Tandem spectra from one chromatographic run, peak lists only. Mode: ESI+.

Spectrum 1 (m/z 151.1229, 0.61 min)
peak_list = [(151.1225,1.00)]

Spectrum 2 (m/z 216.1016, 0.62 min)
peak_list = [(216.1002,1.00),(201.0775,0.01)]

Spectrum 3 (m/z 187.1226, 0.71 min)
peak_list = [(187.1226,1.00),(159.0804,0.02),(159.1168,0.01),(169.0650,0.01),(163.9636,0.01),(131.0856,0.01),(145.1015,0.01),(159.0678,0.01),(145.0639,0.01),(159.0439,0.01),(109.0753,0.01),(131.0490,0.01),(169.8267,0.01)]

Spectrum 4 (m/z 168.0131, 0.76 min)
peak_list = [(144.9971,1.00),(130.9814,0.16),(168.0137,0.06),(153.9973,0.03),(140.0809,0.02),(116.9657,0.02),(162.9689,0.01)]

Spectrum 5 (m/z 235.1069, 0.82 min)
peak_list = [(235.1047,1.00),(151.0386,0.44),(111.0532,0.16),(227.0128,0.07),(131.9742,0.03),(113.9635,0.02),(189.0908,0.02),(217.1224,0.02),(199.0184,0.02),(175.0756,0.02),(217.0851,0.02),(164.0824,0.01),(179.1070,0.01),(217.1587,0.01),(160.9900,0.01),(161.0965,0.01),(183.0227,0.01),(121.1015,0.01),(161.1078,0.01),(178.0971,0.01),(109.0649,0.01),(110.0719,0.01)]

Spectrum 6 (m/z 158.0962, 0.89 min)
peak_list = [(158.0961,1.00),(125.0022,0.17),(106.9916,0.03),(97.0073,0.03),(148.0180,0.01),(140.0698,0.01),(102.0903,0.01)]

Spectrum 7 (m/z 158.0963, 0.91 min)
peak_list = [(158.0959,1.00),(125.0021,0.18),(97.0072,0.04),(106.9915,0.03),(148.0178,0.01),(140.0701,0.01),(102.0911,0.01),(130.0075,0.01)]

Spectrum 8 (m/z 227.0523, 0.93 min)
peak_list = [(227.0521,1.00),(100.1116,0.13),(209.1644,0.09),(209.0931,0.01),(201.0241,0.01),(209.0431,0.01),(185.0948,0.01),(165.0538,0.01),(181.0493,0.01)]

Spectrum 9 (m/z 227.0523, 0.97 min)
peak_list = [(227.0520,1.00),(100.1116,0.20),(209.1644,0.14),(209.0929,0.02),(201.0226,0.02),(209.0418,0.01),(181.0485,0.01),(171.0791,0.01),(130.9805,0.01),(156.9961,0.01),(209.1294,0.01),(163.0744,0.01),(153.0531,0.01),(199.1112,0.01),(199.0582,0.01),(117.1381,0.01),(88.0321,0.01)]

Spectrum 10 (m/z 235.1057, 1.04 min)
peak_list = [(235.1056,1.00),(151.0384,0.42),(111.0531,0.16),(207.0512,0.04),(217.0986,0.03),(217.0136,0.02),(131.9736,0.02),(113.9636,0.01),(175.0878,0.01),(179.1059,0.01),(107.0845,0.01),(193.1217,0.01),(133.0749,0.01),(217.1203,0.01),(175.1116,0.01),(217.1584,0.01),(165.0545,0.01),(163.0270,0.01),(199.1114,0.01),(131.0650,0.01),(135.0912,0.01),(109.0644,0.01)]

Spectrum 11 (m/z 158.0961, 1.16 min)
peak_list = [(158.0960,1.00),(125.0022,0.21),(106.9916,0.04),(97.0072,0.04),(140.0705,0.01),(148.0175,0.01),(112.0751,0.01),(102.0906,0.01),(130.0637,0.01)]

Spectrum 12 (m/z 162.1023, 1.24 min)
peak_list = [(162.1023,1.00),(134.0599,0.02),(150.0459,0.02),(156.0568,0.01),(134.0961,0.01),(138.9859,0.01),(90.0460,0.01)]

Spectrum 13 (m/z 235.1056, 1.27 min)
peak_list = [(235.1060,1.00),(151.0385,0.39),(111.0532,0.15),(217.0996,0.02),(217.0138,0.02),(189.1272,0.02),(131.9734,0.01),(217.1586,0.01),(179.1071,0.01),(161.0953,0.01),(147.1151,0.01),(139.0729,0.01),(175.1112,0.01),(175.0862,0.01),(189.0901,0.01),(179.0695,0.01),(99.0434,0.01),(95.0599,0.01),(84.0822,0.01),(127.1227,0.01),(230.2333,0.01),(61.0197,0.01)]

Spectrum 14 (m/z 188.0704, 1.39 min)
peak_list = [(188.0700,1.00),(106.0857,0.02),(170.0806,0.02),(142.0860,0.01),(160.0757,0.01)]

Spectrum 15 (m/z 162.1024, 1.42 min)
peak_list = [(162.1023,1.00),(138.9853,0.02),(134.0598,0.02),(150.0465,0.01),(156.0570,0.01),(114.0464,0.01),(134.0704,0.01)]

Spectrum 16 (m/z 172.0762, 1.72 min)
peak_list = [(172.0753,1.00),(148.9767,0.01)]

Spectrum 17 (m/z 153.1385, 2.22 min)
peak_list = [(153.1380,1.00),(107.0486,0.09),(125.0593,0.01),(135.0436,0.01),(111.0436,0.01)]

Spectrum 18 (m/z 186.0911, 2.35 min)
peak_list = [(186.0901,1.00),(186.0540,0.18),(186.2210,0.14),(186.1265,0.05),(186.0314,0.04),(186.0656,0.03),(185.0373,0.01)]

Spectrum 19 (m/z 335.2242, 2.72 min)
peak_list = [(303.1408,1.00),(150.1272,0.45),(317.1562,0.42),(317.1045,0.13),(299.2390,0.09),(317.0669,0.08),(274.2668,0.07),(277.0681,0.06),(169.8508,0.06),(305.1534,0.06),(140.0511,0.06),(98.9550,0.06),(110.9710,0.06),(275.0545,0.06),(243.0673,0.06),(214.8803,0.06),(118.0617,0.05),(217.9237,0.05)]

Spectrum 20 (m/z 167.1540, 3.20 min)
peak_list = [(167.1539,1.00),(167.1181,0.17),(167.0720,0.09),(167.0598,0.02)]

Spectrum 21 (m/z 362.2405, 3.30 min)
peak_list = [(362.2408,1.00),(361.1826,0.03)]

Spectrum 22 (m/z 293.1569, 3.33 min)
peak_list = [(293.1572,1.00),(171.1205,0.84),(275.1467,0.05),(172.1239,0.04),(105.0332,0.03),(153.1100,0.02),(127.1306,0.02)]

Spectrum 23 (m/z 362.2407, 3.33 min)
peak_list = [(362.2406,1.00)]

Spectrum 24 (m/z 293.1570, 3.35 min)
peak_list = [(293.1569,1.00),(171.1203,0.85),(275.1465,0.05),(172.1238,0.04),(105.0331,0.04),(153.1099,0.02),(127.1306,0.02)]

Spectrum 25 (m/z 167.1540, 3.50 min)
peak_list = [(167.1540,1.00),(167.0724,0.32),(167.0601,0.06),(167.1175,0.04),(166.0643,0.01)]

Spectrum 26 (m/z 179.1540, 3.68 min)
peak_list = [(179.1537,1.00),(179.0722,0.35),(179.0598,0.26),(178.0648,0.05),(179.0345,0.02)]

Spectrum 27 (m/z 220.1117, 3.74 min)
peak_list = [(220.1119,1.00),(202.1583,0.01),(202.0844,0.01),(188.1062,0.01),(202.1221,0.01)]

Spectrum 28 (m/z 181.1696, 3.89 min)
peak_list = [(181.1694,1.00),(181.0758,0.66),(181.0845,0.39)]

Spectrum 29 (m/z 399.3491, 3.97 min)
peak_list = [(182.1900,1.00),(287.1285,0.09),(286.9197,0.05),(381.1517,0.05)]

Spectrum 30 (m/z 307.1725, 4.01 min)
peak_list = [(185.1361,1.00),(307.1731,0.90),(275.1465,0.02),(153.1098,0.01),(85.0837,0.01),(105.0331,0.01),(186.1396,0.01)]

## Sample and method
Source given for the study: environmental samples
MS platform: LTQ Orbitrap Elite
Sample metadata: material: sea spray aerosol on filter
Dataset: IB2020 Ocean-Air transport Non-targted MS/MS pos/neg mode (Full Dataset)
